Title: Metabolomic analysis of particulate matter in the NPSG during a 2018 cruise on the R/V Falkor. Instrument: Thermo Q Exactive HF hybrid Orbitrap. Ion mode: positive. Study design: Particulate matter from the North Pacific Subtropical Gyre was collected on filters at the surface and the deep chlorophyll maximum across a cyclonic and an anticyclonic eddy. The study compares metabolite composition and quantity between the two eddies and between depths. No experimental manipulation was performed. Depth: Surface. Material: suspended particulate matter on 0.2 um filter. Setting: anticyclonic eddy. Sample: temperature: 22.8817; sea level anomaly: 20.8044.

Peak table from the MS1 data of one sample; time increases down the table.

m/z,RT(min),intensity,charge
143.030,18.59,1.0e5,-
352.233,18.59,3.6e4,-
382.244,18.59,3.5e4,-
366.212,18.59,3.0e4,-
225.149,18.59,2.9e4,-
182.024,18.61,9.4e4,-
236.150,18.61,3.7e4,-
231.123,18.61,3.1e4,-
406.244,18.61,2.8e4,-
334.223,18.63,2.9e4,-
102.128,18.64,3.8e4,-
185.026,18.64,2.9e4,-
160.097,18.64,2.9e4,-
338.218,18.66,3.0e4,-
420.259,18.66,2.9e4,-
185.154,18.67,3.1e4,-
374.218,18.67,2.8e4,-
98.097,18.69,2.8e4,-
251.128,18.69,2.8e4,-
94.546,18.70,1.9e5,-
309.041,18.70,1.1e5,-
394.244,18.70,3.5e4,-
332.170,18.70,3.2e4,-
297.049,18.70,3.2e4,-
198.149,18.70,2.9e4,-
184.181,18.70,2.9e4,-
279.159,18.73,4.0e4,-
277.199,18.73,3.4e4,-
227.212,18.73,3.1e4,-
191.107,18.73,3.0e4,-
112.087,18.75,3.3e4,-
196.133,18.76,3.0e4,-
95.050,18.78,8.5e4,-
125.020,18.78,5.3e4,-
126.103,18.78,3.0e4,-
285.030,18.78,2.9e4,-
224.128,18.78,2.9e4,-
85.051,18.78,2.8e4,-
239.985,18.79,9.8e4,-
316.176,18.79,3.3e4,-
236.149,18.79,2.9e4,-
173.993,18.81,7.2e4,-
167.143,18.81,3.1e4,-
165.114,18.81,2.8e4,-
119.036,18.84,4.0e4,-
95.050,18.87,8.1e4,-
240.998,18.87,5.6e4,-
220.154,18.87,2.8e4,-
134.999,18.89,3.2e4,-
367.094,18.93,1.5e5,-
153.033,18.93,6.7e4,-
316.212,18.95,2.8e4,-
242.139,18.96,2.8e4,-
165.064,18.98,5.0e4,-
221.987,18.98,3.1e4,-
408.223,18.98,3.0e4,-
154.123,19.00,2.8e4,-
88.051,19.03,3.1e4,-
239.964,19.04,3.1e4,-
394.244,19.06,3.4e4,-
192.139,19.07,2.8e4,-
95.050,19.10,6.9e4,-
253.965,19.12,7.0e4,-
132.966,19.12,6.3e4,-
411.989,19.12,4.5e4,-
408.223,19.12,3.1e4,-
334.223,19.15,2.9e4,-
131.107,19.18,3.4e4,-
345.916,19.18,3.1e4,-
242.139,19.20,2.8e4,-
98.097,19.21,2.9e4,-
171.960,19.26,4.5e4,-
311.186,19.26,2.9e4,-
341.196,19.29,3.1e4,-
274.274,19.30,2.8e4,-
143.011,19.32,5.7e4,-
144.052,19.32,3.5e4,-
185.154,19.32,3.1e4,-
382.244,19.33,3.3e4,-
221.024,19.35,7.9e4,-
94.546,19.37,1.9e5,-
179.997,19.37,5.4e4,-
228.131,19.37,3.3e4,-
223.987,19.38,8.1e4,-
95.050,19.41,7.2e4,-
94.546,19.44,1.7e5,-
108.081,19.46,3.0e4,-
239.164,19.47,2.9e4,-
140.997,19.49,6.2e4,-
241.004,19.49,3.1e4,-
192.138,19.49,3.0e4,-
94.546,19.50,1.9e5,-
237.954,19.50,4.7e4,-
182.078,19.50,4.4e4,-
256.264,19.50,3.2e4,-
198.149,19.50,3.1e4,-
101.026,19.52,2.4e5,-
83.018,19.52,4.0e4,-
214.972,19.52,3.9e4,-
244.191,19.55,3.8e4,-
